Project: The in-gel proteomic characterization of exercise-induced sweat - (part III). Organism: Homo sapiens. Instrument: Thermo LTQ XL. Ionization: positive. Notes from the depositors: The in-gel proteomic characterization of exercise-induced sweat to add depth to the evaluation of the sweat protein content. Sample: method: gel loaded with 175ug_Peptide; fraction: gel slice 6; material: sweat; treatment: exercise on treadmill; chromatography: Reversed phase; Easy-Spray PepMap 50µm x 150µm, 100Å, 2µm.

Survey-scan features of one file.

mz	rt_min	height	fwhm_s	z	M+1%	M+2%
489.056	9.94	1.2e3	248	-	-	-
427.813	9.94	1.1e3	105	-	-	-
756.720	9.94	8.0e2	41	-	-	-
372.839	9.94	7.2e2	56	-	-	-
448.865	9.94	7.0e2	100	-	-	-
486.801	9.94	7.0e2	24	-	-	-
590.809	9.94	6.1e2	101	-	-	-
508.814	9.94	5.8e2	38	-	-	-
653.765	9.94	5.3e2	42	-	-	-
369.123	10.11	8.7e2	192	-	-	-
361.032	10.11	5.0e2	87	-	-	-
624.788	10.41	9.5e2	63	-	-	-
767.791	10.41	8.8e2	83	-	-	-
380.884	10.41	6.7e2	73	-	-	-
364.889	10.41	5.7e2	65	-	-	-
586.857	10.41	5.0e2	78	-	-	-
513.812	10.56	1.0e3	93	-	-	-
460.871	10.56	8.5e2	88	-	-	-
782.779	10.56	8.4e2	73	-	-	-
442.870	10.56	7.0e2	88	-	-	-
736.774	10.56	6.7e2	78	-	-	-
616.269	10.56	5.6e2	91	-	-	-
544.865	10.56	5.5e2	60	-	-	-
755.799	10.56	4.7e2	69	-	-	-
566.848	10.56	4.5e2	50	-	-	-
417.885	10.70	1.4e3	106	-	-	-
861.779	10.70	8.5e2	73	-	-	-
623.794	10.70	8.5e2	88	-	-	-
533.870	10.70	6.3e2	63	-	-	-
446.883	10.70	6.3e2	83	-	-	-
979.742	10.70	5.5e2	78	-	-	-
614.866	10.70	4.9e2	63	-	-	-
498.848	10.70	4.9e2	87	-	-	-
594.808	10.85	1.5e3	92	-	-	-
750.764	10.85	1.3e3	88	-	-	-
368.875	10.85	1.1e3	102	-	-	-
611.811	10.85	1.0e3	88	-	-	-
483.847	10.85	1.0e3	63	-	-	-
719.865	10.85	8.6e2	83	-	-	-
759.803	10.85	8.6e2	83	-	-	-
666.811	10.85	7.8e2	73	-	-	-
536.833	10.85	7.2e2	65	-	-	-
358.067	10.85	7.1e2	111	-	-	-
441.298	10.85	6.1e2	221	-	-	-
500.872	10.85	5.4e2	46	-	-	-
437.888	10.85	5.2e2	60	-	-	-
553.855	11.01	9.4e3	147	-	-	-
416.902	11.01	4.1e3	133	-	-	-
399.875	11.01	3.0e3	110	-	-	-
606.772	11.01	3.0e3	118	-	-	-
602.795	11.01	1.9e3	97	1	54	-
378.917	11.01	1.3e3	92	-	-	-
433.851	11.01	1.1e3	97	-	-	-
724.823	11.01	9.2e2	88	-	-	-
357.875	11.01	9.1e2	65	-	-	-
643.795	11.01	8.0e2	73	-	-	-
620.807	11.01	7.5e2	78	-	-	-
647.801	11.01	5.6e2	83	-	-	-
389.860	11.01	4.9e2	46	-	-	-
397.880	11.01	4.1e2	83	-	-	-
448.877	11.17	6.9e3	151	-	-	-
457.872	11.17	5.0e3	142	-	-	-
434.906	11.17	5.0e3	133	-	-	-
619.822	11.17	2.5e3	102	-	-	-
649.788	11.17	2.2e3	97	-	-	-
430.873	11.17	2.0e3	56	-	-	-
730.783	11.17	1.8e3	115	-	-	-
868.729	11.17	1.0e3	65	-	-	-
636.795	11.17	9.9e2	82	-	-	-
487.876	11.17	8.8e2	78	-	-	-
456.846	11.17	8.7e2	83	-	-	-
604.811	11.17	7.3e2	55	-	-	-
687.775	11.17	6.4e2	55	-	-	-
738.770	11.33	5.4e3	124	1	20	-
874.746	11.33	3.1e3	109	-	-	-
487.823	11.33	3.0e3	101	-	-	-
517.790	11.33	1.2e3	66	-	-	-
769.767	11.33	1.1e3	106	-	-	-
653.821	11.33	1.0e3	101	-	-	-
440.870	11.49	1.2e4	157	-	-	-
625.785	11.49	5.7e3	151	-	-	-
506.836	11.49	2.7e3	115	-	-	-
507.820	11.49	2.1e3	110	-	-	-
446.867	11.49	1.9e3	56	-	-	-
491.848	11.49	1.5e3	91	-	-	-
388.872	11.49	1.0e3	248	-	-	-
847.746	11.49	1.0e3	97	-	-	-
491.926	11.49	9.5e2	82	-	-	-
390.873	11.49	9.4e2	65	-	-	-
438.874	11.49	8.6e2	82	-	-	-
723.805	11.64	4.4e3	152	-	-	-
517.845	11.64	3.1e3	64	-	-	-
711.770	11.64	2.6e3	100	-	-	-
720.826	11.64	2.3e3	91	-	-	-
547.843	11.64	2.2e3	120	-	-	-
555.836	11.64	2.0e3	101	-	-	-
461.849	11.64	1.6e3	37	-	-	-
589.855	11.64	1.5e3	47	-	-	-
457.896	11.64	1.4e3	37	-	-	-
574.850	11.64	1.3e3	47	-	-	-
439.867	11.79	1.1e4	119	-	-	-
535.850	11.79	8.8e3	159	-	-	-
570.827	11.79	5.1e3	98	-	-	-
452.854	11.79	3.6e3	55	-	-	-
350.885	11.79	2.4e3	65	-	-	-
850.785	11.79	2.4e3	46	-	-	-
421.860	11.79	2.4e3	110	-	-	-
584.852	11.79	2.4e3	109	-	-	-
373.900	11.94	7.5e3	111	-	-	-
689.830	11.94	4.9e3	119	-	-	-
972.734	11.94	3.5e3	27	-	-	-
714.810	11.94	2.8e3	129	-	-	-
469.866	11.94	2.6e3	124	-	-	-
669.784	11.94	2.0e3	36	-	-	-
706.802	12.09	9.3e3	195	-	-	-
421.003	12.09	6.3e3	99	-	-	-
738.820	12.09	4.0e3	36	-	-	-
875.744	12.09	3.9e3	63	-	-	-
571.881	12.09	3.5e3	45	-	-	-
717.805	12.09	2.3e3	45	-	-	-
428.919	12.24	2.8e4	87	-	-	-
577.898	12.24	1.1e4	122	-	-	-
578.844	12.24	8.1e3	124	-	-	-
442.908	12.24	6.4e3	106	-	-	-
587.854	12.24	5.4e3	108	-	-	-
408.920	12.24	4.9e3	80	-	-	-
796.852	12.24	4.8e3	78	-	-	-
568.870	12.24	4.8e3	62	-	-	-
830.783	12.24	4.1e3	27	-	-	-
575.847	12.24	3.9e3	79	-	-	-
793.818	12.24	3.8e3	45	-	-	-
745.787	12.24	3.2e3	54	-	-	-
576.887	12.24	2.7e3	45	-	-	-
702.864	12.39	2.2e4	83	-	-	-
509.874	12.39	1.9e4	139	-	-	-
554.855	12.39	1.6e4	138	-	-	-
734.844	12.39	1.2e4	87	-	-	-
651.866	12.39	1.0e4	44	-	-	-
454.901	12.39	8.1e3	60	-	-	-
846.790	12.39	8.0e3	87	-	-	-
515.891	12.39	7.2e3	98	-	-	-
556.887	12.39	5.8e3	46	-	-	-
468.911	12.39	5.7e3	89	-	-	-
582.860	12.39	5.2e3	52	-	-	-
854.812	12.39	3.6e3	36	-	-	-
968.797	12.54	2.5e4	109	-	-	-
708.840	12.54	2.5e4	141	-	-	-
544.894	12.54	2.5e4	111	-	-	-
572.865	12.54	2.3e4	124	-	-	-
376.899	12.54	1.6e4	157	-	-	-
1108.712	12.54	1.2e4	95	-	-	-
838.839	12.54	1.2e4	114	-	-	-
586.876	12.54	1.0e4	110	-	-	-
620.827	12.54	9.9e3	118	-	-	-
1250.703	12.54	9.5e3	121	-	-	-
674.852	12.54	9.5e3	78	-	-	-
720.811	12.54	9.0e3	101	-	-	-
801.782	12.54	8.0e3	64	-	-	-
988.785	12.54	7.9e3	80	-	-	-
724.813	12.54	7.5e3	122	-	-	-
1364.688	12.54	7.2e3	44	-	-	-
864.765	12.54	4.6e3	68	-	-	-
713.793	12.54	4.5e3	64	-	-	-
698.828	12.54	4.3e3	68	-	-	-
977.754	12.54	4.1e3	46	-	-	-
716.834	12.54	3.5e3	51	-	-	-
1098.755	12.64	2.9e4	107	-	-	-
1092.738	12.64	1.9e4	97	-	-	-
748.788	12.64	1.8e4	102	-	-	-
524.901	12.64	1.1e4	111	-	-	-
498.828	12.64	9.8e3	189	-	-	-
814.817	12.64	9.4e3	95	-	-	-
859.780	12.64	9.1e3	96	-	-	-
598.869	12.64	7.9e3	122	-	-	-
833.766	12.64	7.3e3	66	1	67	-
927.756	12.64	7.0e3	59	-	-	-
1102.732	12.64	6.8e3	26	-	-	-
800.828	12.64	6.3e3	35	-	-	-
845.790	12.64	6.0e3	77	-	-	-
410.914	12.64	5.9e3	76	-	-	-
1148.702	12.64	5.7e3	50	-	-	-
870.819	12.64	5.7e3	64	-	-	-
1102.776	12.64	5.7e3	37	-	-	-
832.759	12.64	5.5e3	37	-	-	-
668.830	12.64	5.3e3	58	-	-	-
488.872	12.64	5.1e3	54	-	-	-
832.822	12.71	4.9e4	140	1	17	-
962.780	12.71	3.5e4	112	-	-	-
848.795	12.71	2.1e4	115	-	-	-
566.889	12.71	1.6e4	128	-	-	-
412.909	12.71	1.5e4	108	-	-	-
890.781	12.71	1.1e4	90	-	-	-
860.788	12.71	1.0e4	143	-	-	-
827.807	12.71	8.4e3	44	-	-	-
838.797	12.71	7.8e3	49	-	-	-
972.774	12.71	7.6e3	60	-	-	-
1053.775	12.71	7.6e3	63	-	-	-
567.833	12.71	7.4e3	54	-	-	-
1172.687	12.71	7.3e3	42	-	-	-
969.741	12.71	6.6e3	47	-	-	-
1125.733	12.71	6.1e3	53	-	-	-
956.765	12.71	6.0e3	68	-	-	-
1118.705	12.71	6.0e3	50	-	-	-
684.841	12.71	5.5e3	68	-	-	-
862.804	12.71	5.3e3	62	-	-	-
540.814	12.71	5.2e3	75	-	-	-
1164.677	12.71	5.1e3	50	-	-	-
403.852	12.71	4.7e3	122	-	-	-
842.817	12.71	3.5e3	52	-	-	-
645.849	12.82	2.7e4	122	-	-	-
1234.730	12.82	2.2e4	58	1	22	-
978.753	12.82	1.6e4	146	-	-	-
1026.755	12.82	1.1e4	71	-	-	-
917.800	12.82	1.0e4	81	-	-	-
588.837	12.82	7.5e3	111	-	-	-
1017.739	12.82	7.3e3	72	-	-	-
614.810	12.82	7.1e3	71	-	-	-
852.772	12.82	6.8e3	63	-	-	-
1076.759	12.82	6.2e3	51	-	-	-
542.810	12.82	5.8e3	67	-	-	-
841.782	12.82	5.3e3	55	-	-	-
466.871	12.82	4.6e3	80	-	-	-
662.813	12.82	3.7e3	86	-	-	-
618.830	12.92	3.1e4	119	-	-	-
1104.772	12.92	2.1e4	90	-	-	-
1114.728	12.92	1.5e4	109	-	-	-
900.736	12.92	1.2e4	93	-	-	-
946.802	12.92	1.2e4	128	-	-	-
1156.715	12.92	1.2e4	121	-	-	-
985.824	12.92	9.3e3	128	-	-	-
660.876	12.92	8.8e3	85	-	-	-
816.844	12.92	8.0e3	102	-	-	-
1370.704	12.92	7.7e3	62	-	-	-
722.851	12.92	7.3e3	112	-	-	-
594.925	12.92	7.3e3	59	-	-	-
974.772	12.92	7.2e3	64	-	-	-
862.762	12.92	7.0e3	63	-	-	-
868.783	12.92	6.7e3	78	-	-	-
1124.758	12.92	6.0e3	65	-	-	-
580.864	12.92	5.5e3	73	-	-	-
760.802	12.92	4.3e3	38	-	-	-
766.759	12.92	4.0e3	54	-	-	-
712.820	12.98	2.0e4	124	-	-	-
781.824	12.98	1.6e4	122	-	-	-
379.917	12.98	1.6e4	121	-	-	-
394.904	12.98	1.3e4	111	-	-	-
911.783	12.98	1.1e4	97	-	-	-
1150.697	12.98	1.0e4	95	-	-	-
852.808	12.98	8.8e3	95	-	-	-
1163.668	12.98	7.4e3	56	-	-	-
360.028	12.98	6.9e3	27	-	-	-
692.864	12.98	6.5e3	55	-	-	-
906.752	12.98	6.1e3	92	-	-	-
895.803	12.98	5.9e3	29	-	-	-
506.896	12.98	5.7e3	67	-	-	-
850.833	12.98	5.4e3	81	-	-	-
725.867	12.98	5.0e3	114	-	-	-
430.853	12.98	4.9e3	92	-	-	-
612.813	12.99	1.5e4	105	-	-	-
697.850	12.99	1.4e4	100	-	-	-
352.898	12.99	1.4e4	121	-	-	-
602.846	12.99	1.0e4	93	-	-	-
680.871	12.99	7.3e3	116	-	-	-
980.792	12.99	7.2e3	47	-	-	-
713.873	12.99	6.9e3	80	-	-	-
1086.769	12.99	6.7e3	90	-	-	-
661.822	12.99	5.6e3	74	-	-	-
1095.716	12.99	4.8e3	33	-	-	-
690.830	13.01	3.2e4	142	-	-	-
446.888	13.01	2.1e4	101	-	-	-
1020.739	13.01	1.3e4	95	-	-	-
844.815	13.01	1.0e4	87	-	-	-
726.852	13.01	8.0e3	65	-	-	-
1014.724	13.01	7.8e3	104	-	-	-
600.864	13.01	7.7e3	27	-	-	-
990.748	13.01	7.0e3	78	-	-	-
1302.648	13.01	6.6e3	17	-	-	-
704.801	13.01	6.6e3	74	-	-	-
856.788	13.01	6.5e3	71	-	-	-
749.765	13.01	6.5e3	40	-	-	-
1218.751	13.01	6.5e3	22	-	-	-
484.852	13.01	6.1e3	86	-	-	-
1140.730	13.01	6.1e3	49	-	-	-
702.804	13.01	5.9e3	77	-	-	-
1099.761	13.01	5.8e3	16	-	-	-
552.937	13.01	5.7e3	69	-	-	-
854.772	13.01	4.8e3	74	-	-	-
985.744	13.01	4.0e3	56	-	-	-
842.778	13.09	1.4e4	131	-	-	-
1063.729	13.09	1.1e4	26	-	-	-
775.807	13.09	1.1e4	89	-	-	-
963.783	13.09	8.9e3	69	-	-	-
992.763	13.09	6.8e3	47	-	-	-
689.828	13.09	5.2e3	23	-	-	-
1041.739	13.17	8.5e3	75	-	-	-
651.866	13.17	7.2e3	39	-	-	-
1292.690	13.17	6.6e3	18	-	-	-
574.843	13.17	5.9e3	21	-	-	-
1177.716	13.17	5.0e3	15	-	-	-
760.822	13.17	4.7e3	17	-	-	-
1036.712	13.20	8.8e3	80	-	-	-
696.787	13.20	8.3e3	20	-	-	-
864.767	13.20	5.8e3	12	-	-	-
482.855	13.22	1.6e4	132	-	-	-
392.909	13.22	1.2e4	113	-	-	-
431.917	13.22	1.1e4	177	-	-	-
1120.746	13.22	1.0e4	87	-	-	-
828.838	13.22	9.6e3	99	-	-	-
787.751	13.22	7.3e3	30	-	-	-
354.895	13.22	6.3e3	61	-	-	-
1118.744	13.22	6.3e3	32	-	-	-
556.888	13.22	5.8e3	15	-	-	-
884.763	13.24	1.8e4	104	-	-	-
1228.713	13.24	1.4e4	71	-	-	-
1047.758	13.24	1.2e4	95	-	-	-
700.824	13.24	1.1e4	75	-	-	-
1240.747	13.24	9.8e3	80	-	-	-
703.808	13.24	7.8e3	81	-	-	-
904.755	13.24	7.4e3	9	-	-	-
927.756	13.24	4.8e3	20	-	-	-
754.805	13.27	2.2e4	104	-	-	-
984.769	13.27	1.3e4	87	-	-	-
974.814	13.27	8.7e3	115	-	-	-
1166.669	13.27	8.2e3	88	-	-	-
590.853	13.27	7.6e3	95	-	-	-
1022.742	13.27	5.8e3	18	-	-	-
763.799	13.27	4.7e3	34	-	-	-
421.861	13.27	3.6e3	21	-	-	-
706.841	13.29	1.1e4	95	-	-	-
1244.687	13.29	9.1e3	89	-	-	-
698.829	13.29	5.5e3	38	-	-	-
902.733	13.29	5.0e3	108	-	-	-
639.833	13.35	1.2e4	27	-	-	-
634.803	13.35	7.6e3	125	-	-	-
582.861	13.35	5.7e3	57	-	-	-
576.844	13.42	3.4e4	226	-	-	-
836.800	13.42	1.1e4	95	-	-	-
674.852	13.42	9.1e3	27	-	-	-
756.802	13.42	8.5e3	144	-	-	-
614.810	13.42	7.1e3	27	-	-	-
838.780	13.42	7.0e3	59	-	-	-
1286.671	13.42	6.2e3	31	-	-	-
705.801	13.42	5.3e3	26	-	-	-
517.845	13.42	4.8e3	15	-	-	-
546.892	13.42	4.1e3	24	-	-	-
1082.776	13.46	8.1e3	93	-	-	-
709.816	13.46	6.6e3	157	-	-	-
405.953	13.46	6.1e3	39	-	-	-
1053.715	13.46	4.8e3	23	-	-	-
496.866	13.46	4.5e3	16	-	-	-
881.762	13.53	7.8e3	157	-	-	-
470.886	13.53	6.5e3	112	-	-	-
1183.733	13.59	8.9e3	104	-	-	-
356.070	13.59	5.7e3	20	-	-	-
1076.759	13.59	4.7e3	23	-	-	-
1084.700	13.59	3.5e3	12	-	-	-
823.764	13.62	9.8e3	192	-	-	-
897.734	13.62	7.4e3	207	-	-	-
797.798	13.62	6.8e3	32	-	-	-
676.790	13.62	5.5e3	91	-	-	-
592.819	13.62	5.5e3	37	-	-	-
808.743	13.65	4.8e3	32	-	-	-
846.758	13.65	4.8e3	28	-	-	-
885.740	13.67	7.1e3	28	-	-	-
713.873	13.67	4.8e3	14	-	-	-
619.806	13.70	8.0e3	139	-	-	-
959.739	13.70	6.8e3	23	-	-	-
707.855	13.70	5.5e3	32	-	-	-
806.747	13.70	5.4e3	22	-	-	-
856.787	13.70	4.3e3	13	-	-	-
864.767	13.73	7.0e3	12	-	-	-
767.775	13.73	6.8e3	19	-	-	-
745.788	13.73	6.6e3	30	-	-	-
857.740	13.73	6.5e3	42	-	-	-
963.783	13.73	6.1e3	21	-	-	-
827.741	13.73	6.0e3	39	-	-	-
442.907	13.73	4.9e3	43	-	-	-
594.925	13.73	3.8e3	10	-	-	-
484.853	13.76	8.3e3	32	-	-	-
830.783	13.76	8.2e3	69	-	-	-
988.783	13.76	6.9e3	17	-	-	-
829.783	13.76	6.3e3	15	-	-	-
828.838	13.76	5.8e3	43	-	-	-
801.782	13.76	5.5e3	70	-	-	-
886.738	13.76	4.7e3	18	-	-	-
682.870	13.76	4.2e3	8	-	-	-
838.798	13.79	6.3e3	39	-	-	-
1172.689	13.79	6.3e3	12	-	-	-
1244.690	13.79	5.7e3	10	-	-	-
1140.671	13.79	4.3e3	31	-	-	-
770.779	13.81	9.3e3	96	-	-	-
625.784	13.81	5.6e3	37	-	-	-
540.815	13.81	5.2e3	32	-	-	-
868.783	13.81	4.6e3	21	-	-	-
1163.668	13.83	8.4e3	55	-	-	-
693.806	13.83	5.4e3	35	-	-	-
602.846	13.83	5.4e3	37	-	-	-
852.772	13.83	4.4e3	17	-	-	-
553.854	13.91	8.5e3	118	-	-	-
751.804	13.91	4.3e3	16	-	-	-
